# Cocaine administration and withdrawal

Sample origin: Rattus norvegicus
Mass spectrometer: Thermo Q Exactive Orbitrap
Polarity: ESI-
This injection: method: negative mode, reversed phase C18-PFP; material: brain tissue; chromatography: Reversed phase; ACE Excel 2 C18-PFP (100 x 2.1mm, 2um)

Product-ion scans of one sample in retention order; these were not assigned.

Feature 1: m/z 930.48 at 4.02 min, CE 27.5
885.99 100
889.65 63
886.61 54
912.46 48
918.16 23
890.59 22
843.21 20
879.92 18
913.22 18
487.23 14
908.33 13
914.11 13
472.42 12
918.90 12
880.63 11
496.27 10
876.07 10
837.71 10
844.14 9
779.10 9
914.96 7
906.54 7

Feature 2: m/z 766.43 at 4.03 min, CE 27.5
756.42 100
751.61 87
735.79 82
741.89 82
745.83 73
752.34 44
725.60 37
750.32 28
746.66 23
726.43 17
697.47 17
707.21 13
741.11 13
739.73 13
687.59 11
721.83 9
744.66 8
731.61 8
729.71 8
754.01 6
722.43 6
715.85 5

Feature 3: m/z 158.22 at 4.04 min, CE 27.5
158.10 100
157.10 10

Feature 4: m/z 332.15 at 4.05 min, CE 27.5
245.04 100
211.03 13
246.13 5
167.11 5

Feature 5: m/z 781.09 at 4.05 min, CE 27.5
663.46 100
662.74 73
768.93 18
654.36 16
756.00 12
421.84 11
349.28 9
767.14 9
770.08 9
647.89 9
764.70 7
763.86 6
441.61 5
664.21 5
431.86 5
761.06 5
648.86 4
766.35 4

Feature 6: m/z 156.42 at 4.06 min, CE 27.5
156.12 100
155.19 17

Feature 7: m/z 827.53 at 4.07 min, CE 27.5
756.09 100
757.07 24
815.48 21
741.06 17
779.14 11
747.16 8
493.69 6
473.97 6
483.84 6
503.78 5
810.84 5
742.04 5
811.59 4

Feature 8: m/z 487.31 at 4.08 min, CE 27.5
469.22 100
324.20 60
470.09 44
323.27 31
412.33 29
167.03 19
399.29 19
425.24 18
487.12 16
414.30 15
189.08 14
249.93 14
401.69 14
444.30 13
463.67 13
458.44 11
413.34 11
210.11 11
441.73 10
325.16 9
329.13 9
366.30 9

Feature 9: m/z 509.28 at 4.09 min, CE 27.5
491.20 100
389.32 27
492.25 24
473.34 17
390.36 6

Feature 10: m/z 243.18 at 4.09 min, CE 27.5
78.92 100
225.03 10
199.05 7
198.12 6

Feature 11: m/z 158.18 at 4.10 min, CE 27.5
158.13 100
139.08 1

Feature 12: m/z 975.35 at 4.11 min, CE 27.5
487.28 100
567.26 34

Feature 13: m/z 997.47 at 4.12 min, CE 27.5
589.17 100
509.33 25
590.24 6

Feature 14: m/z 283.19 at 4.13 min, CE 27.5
221.09 100
265.17 66
222.14 12
266.26 9

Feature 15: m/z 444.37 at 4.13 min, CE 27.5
400.31 100
426.26 35
314.18 31
401.23 26
224.94 23
315.21 13
425.45 12
181.03 12
427.27 11
145.97 10
382.29 7

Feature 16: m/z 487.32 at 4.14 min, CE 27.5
324.34 100
469.27 81
444.40 71
442.27 46
443.23 40
323.40 33
468.25 31
455.39 26
454.31 22
470.26 18
413.69 16
357.71 16
359.29 14
358.45 13
456.05 13
317.13 12
298.24 11
368.28 11
417.30 10
369.28 10
326.44 10
290.47 10

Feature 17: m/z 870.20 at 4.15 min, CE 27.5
857.88 100
853.62 86
854.81 69
858.52 66
802.93 64
810.25 46
850.62 41
807.58 41
836.59 34
855.47 29
821.23 27
829.17 20
814.80 16
837.46 14
805.83 13
849.71 12
831.84 12
857.23 12
847.91 11
851.38 10
842.62 10
823.88 10

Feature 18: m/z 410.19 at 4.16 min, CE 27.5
392.18 100
281.13 88
128.03 19
366.22 12
393.21 11
282.27 7

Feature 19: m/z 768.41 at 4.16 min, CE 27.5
749.26 100
724.13 59
752.85 58
635.29 49
689.09 39
756.73 34
758.59 34
737.54 33
684.29 31
750.26 30
745.97 21
722.46 17
725.37 16
707.30 16
396.42 15
736.39 14
460.16 14
605.13 13
715.62 12
695.30 11
347.13 10
718.39 10

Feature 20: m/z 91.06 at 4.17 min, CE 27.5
91.00 100
70.98 8
58.96 6
88.97 2

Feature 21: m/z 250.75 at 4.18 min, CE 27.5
96.87 100
206.83 20
206.07 12
78.95 12
179.06 8
220.08 5
208.11 5
205.25 5
222.28 5
187.05 5

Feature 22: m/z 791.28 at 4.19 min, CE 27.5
766.73 100
776.85 44
770.77 7

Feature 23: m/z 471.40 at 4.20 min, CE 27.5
396.28 100
427.33 49
409.34 47
453.29 39
352.33 38
356.26 24
397.39 22
428.37 13
454.40 12
410.38 12
357.37 10
339.26 9
353.29 6
414.46 6
452.59 6

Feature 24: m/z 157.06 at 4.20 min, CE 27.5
157.05 100
138.95 5
113.01 4
127.01 2
138.10 1
126.11 1
99.03 1
111.90 1
128.96 1

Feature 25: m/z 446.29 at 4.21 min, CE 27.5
428.26 100
402.27 51
127.95 24
429.24 24
273.20 21
403.30 15
317.13 13
145.98 11
427.31 6
316.45 5
401.33 5

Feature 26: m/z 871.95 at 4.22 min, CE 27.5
851.84 100
861.70 83
855.61 77
845.86 36
781.94 33
856.28 30
798.08 26
771.90 26
788.23 25
792.00 16
852.60 16
772.73 14
817.20 14
807.20 12
827.43 11
846.78 11
849.65 11
854.80 10
850.97 10
853.65 9
782.91 9
847.69 8

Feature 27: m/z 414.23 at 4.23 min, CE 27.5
396.30 100
339.22 88
352.34 61
370.38 41
397.36 24
321.20 18
353.28 16
340.28 16
277.28 11
371.37 11
357.27 10
334.29 5

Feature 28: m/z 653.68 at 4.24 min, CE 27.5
598.23 100
598.87 47
635.18 5
591.40 4

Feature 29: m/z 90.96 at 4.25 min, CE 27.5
90.94 100
70.93 6
58.94 5
88.96 4

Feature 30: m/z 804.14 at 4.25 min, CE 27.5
789.74 100
779.23 84
773.57 71
794.02 66
789.01 66
783.50 61
779.96 56
784.31 38
763.33 37
763.97 35
787.91 28
767.31 20
724.94 18
769.46 14
745.05 14
735.01 10
725.56 9
777.23 7
777.96 6
772.79 6
759.54 6
768.22 6

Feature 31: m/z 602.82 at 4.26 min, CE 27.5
591.84 100

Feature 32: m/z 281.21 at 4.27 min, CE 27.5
263.16 100

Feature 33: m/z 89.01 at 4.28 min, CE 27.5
88.98 100
87.93 2

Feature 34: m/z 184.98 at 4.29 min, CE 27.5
167.00 100
141.05 66
185.07 31
89.01 28
139.93 27
115.00 12
96.87 11
139.01 8
153.13 7
69.09 5
90.21 5
165.99 4
155.18 4
123.09 4
157.13 4

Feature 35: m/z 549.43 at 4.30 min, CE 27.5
463.40 100
487.30 77
531.40 50
464.48 24
488.41 21
532.43 15

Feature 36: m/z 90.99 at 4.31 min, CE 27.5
90.86 100
70.97 7
59.03 3
88.94 3

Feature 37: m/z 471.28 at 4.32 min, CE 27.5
396.26 100
453.23 49
427.37 44
409.38 36
397.36 25
352.38 17
356.30 14
428.26 10
454.38 10
414.30 10
339.19 9
410.44 8
353.29 6
357.30 6
334.31 4
321.21 4

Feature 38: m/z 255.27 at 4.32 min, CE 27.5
236.98 100
126.00 100
211.02 75
255.24 37
193.09 36
236.14 24
212.06 24
222.88 19
210.35 17
179.87 14
123.08 13
138.06 13
126.94 13
197.07 12
209.35 11
239.13 11
144.92 11
214.99 10
181.97 7
142.93 7
166.91 7
228.21 6

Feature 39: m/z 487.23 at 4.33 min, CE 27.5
361.32 100
468.14 63
442.78 54
441.85 51
469.04 46
443.93 34
426.39 21
452.46 16
289.10 16
470.11 16
343.01 15
424.37 14
464.57 13
344.58 13
345.51 13
461.23 13
414.44 9
455.13 9
245.57 9
384.29 8
303.25 8
358.24 8

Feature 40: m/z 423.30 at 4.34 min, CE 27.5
405.11 100
154.02 41
404.21 37
378.24 31
390.30 26
406.12 25
379.19 20
407.08 16
334.32 14
343.67 14
380.16 14
361.80 12
391.22 11
401.12 10
347.17 10
192.12 9
360.84 8
316.29 8
335.26 7
348.25 7
345.08 7
400.13 7

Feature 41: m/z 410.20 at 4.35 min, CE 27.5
281.12 100
127.95 42
366.05 22
282.38 13
392.30 12
252.10 7
391.45 6
365.12 4

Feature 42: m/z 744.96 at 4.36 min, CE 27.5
735.20 100
734.53 10
697.03 5
709.67 4

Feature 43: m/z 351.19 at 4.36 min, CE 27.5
178.98 100
333.24 41
143.00 32
189.19 27
118.95 27
251.14 23
160.82 23
112.96 23
307.16 16
315.22 15
193.05 13
306.37 11
130.82 10
207.14 8
294.71 8
329.17 7
235.40 6
310.18 5
334.33 4
195.28 4
249.07 4
180.02 4

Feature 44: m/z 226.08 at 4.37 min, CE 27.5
184.10 100
182.09 7
183.19 5
185.24 4

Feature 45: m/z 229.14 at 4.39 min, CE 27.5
111.08 100
188.86 31
184.74 17
154.95 11
211.06 7
184.04 5
166.95 4

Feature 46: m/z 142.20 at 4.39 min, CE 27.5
142.11 100
127.10 3
99.03 2
113.03 2
133.06 2
101.07 2
71.06 2
114.01 1
123.06 1
57.97 1
124.98 1

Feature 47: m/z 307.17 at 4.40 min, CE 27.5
261.18 100
259.14 96
262.90 17
260.18 17
262.16 16
279.11 6
289.17 6
233.20 6

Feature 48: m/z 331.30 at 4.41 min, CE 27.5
287.17 100
269.19 63
161.91 43
313.23 31
243.12 27
288.25 21
270.24 14
314.26 6
253.28 5
244.27 5
163.00 4
189.20 4

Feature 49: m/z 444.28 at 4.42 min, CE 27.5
426.15 100
146.01 72
400.19 72
315.20 58
128.00 50
271.21 48
427.38 43
399.23 21
401.28 21
314.19 17
425.19 11
382.24 10
316.19 7
272.15 6
355.96 5
339.16 4

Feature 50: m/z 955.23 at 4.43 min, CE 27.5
937.72 100
928.91 20
931.56 14
934.12 11
940.70 7
934.85 5
932.35 5
940.00 4

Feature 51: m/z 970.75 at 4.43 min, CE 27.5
953.07 100
948.77 19
953.71 8
949.50 7
934.09 6
947.61 5
944.49 5

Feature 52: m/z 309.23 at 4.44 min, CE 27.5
247.22 100
291.19 52
248.18 16
292.28 9
265.23 5

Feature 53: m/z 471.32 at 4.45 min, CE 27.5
454.18 100
453.15 79
341.30 64
427.10 43
452.30 42
339.99 33
428.38 33
427.78 30
425.70 28
373.69 24
442.75 21
441.24 20
327.95 20
410.34 19
334.48 19
396.15 18
153.94 17
408.15 16
426.39 14
398.23 11
440.48 10
381.85 10

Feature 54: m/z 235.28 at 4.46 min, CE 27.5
78.89 100
220.21 43
190.94 20
216.97 16
192.18 6
201.96 5
218.03 4
160.19 4

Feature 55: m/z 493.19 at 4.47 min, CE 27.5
475.10 100
476.23 24
373.35 24
449.24 11
417.51 8
447.15 8
374.32 6
448.05 6
492.93 5
397.14 5
169.65 4
461.43 4

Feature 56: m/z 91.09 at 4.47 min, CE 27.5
90.96 100
70.96 6
59.00 5
89.08 2

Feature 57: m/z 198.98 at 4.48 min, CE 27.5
181.07 100
153.09 66
199.07 66
155.07 64
98.95 33
166.94 28
137.03 13
166.17 13
157.05 5
169.07 4

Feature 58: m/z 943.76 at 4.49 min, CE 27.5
620.28 100
871.15 57
761.05 56
618.42 29
621.42 26
870.37 23
848.61 18
907.58 14
924.58 12
908.85 11
912.19 10
919.99 9
739.53 8
851.50 7
492.21 7
921.55 7
897.89 7
850.33 6
638.37 6
789.24 6
622.26 6
913.19 6

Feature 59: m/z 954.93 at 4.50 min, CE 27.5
937.51 100
928.52 25
931.69 14
933.80 13
922.93 8
940.21 8
936.74 7
642.30 7
772.16 6
930.81 6

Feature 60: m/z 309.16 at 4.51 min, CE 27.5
247.14 100
291.21 56
248.22 20
292.27 9
265.05 8

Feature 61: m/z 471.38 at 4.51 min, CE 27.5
453.22 100
454.41 22
426.11 12
452.16 10
385.23 7
395.71 7
396.49 6
195.06 4

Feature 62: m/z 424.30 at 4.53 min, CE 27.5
406.23 100
295.13 76
407.23 24
127.89 24
380.32 18
296.20 16
379.35 7

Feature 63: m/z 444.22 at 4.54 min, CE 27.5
426.23 100
400.21 97
146.03 55
314.22 35
128.00 31
315.24 28
271.18 26
427.34 26
401.30 21
225.05 18
181.09 14
382.31 9
316.32 6
425.28 5
146.96 5
383.32 5
272.27 5
